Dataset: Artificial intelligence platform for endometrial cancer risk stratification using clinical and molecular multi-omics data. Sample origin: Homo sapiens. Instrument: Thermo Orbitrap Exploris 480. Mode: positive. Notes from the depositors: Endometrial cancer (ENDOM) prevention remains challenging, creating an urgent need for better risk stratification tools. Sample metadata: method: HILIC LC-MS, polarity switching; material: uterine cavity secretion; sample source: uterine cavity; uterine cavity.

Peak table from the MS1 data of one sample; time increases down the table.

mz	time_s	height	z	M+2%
859.567	553	1.3e6	-	-
1071.961	553	1.2e6	-	-
714.894	553	1.2e6	-	-
714.476	553	1.1e6	3	-
954.853	553	9.5e5	-	-
859.668	553	8.4e5	-	-
859.468	553	8.0e5	2	-
955.299	553	7.8e5	-	-
1076.708	553	7.3e5	-	-
955.187	553	7.1e5	-	-
1073.959	553	6.7e5	1	-
779.610	553	3.2e6	-	-
779.701	553	2.6e6	-	-
1071.461	553	2.5e6	-	-
857.270	553	2.1e6	2	-
1071.585	553	2.0e6	-	-
1071.337	553	1.8e6	2	-
952.300	553	1.4e6	3	-
1074.084	553	1.0e6	2	-
859.769	553	9.2e5	-	-
954.742	553	8.9e5	3	-
129.102	553	8.7e5	-	-
781.700	553	8.1e5	-	-
781.609	553	6.2e5	-	-
715.060	553	6.0e5	-	-
857.470	554	2.8e6	-	-
857.370	554	2.7e6	-	-
952.411	554	1.9e6	3	-
714.643	554	1.5e6	3	-
779.883	554	1.5e6	-	-
857.170	554	1.5e6	2	-
952.855	554	1.4e6	-	-
781.517	554	1.1e6	-	-
779.974	554	7.7e5	-	-
716.557	554	7.5e5	-	-
857.871	554	7.4e5	-	-
781.791	554	6.6e5	-	-
780.066	554	6.2e5	-	-
857.069	554	5.9e5	-	-
1071.086	554	5.8e5	1	-
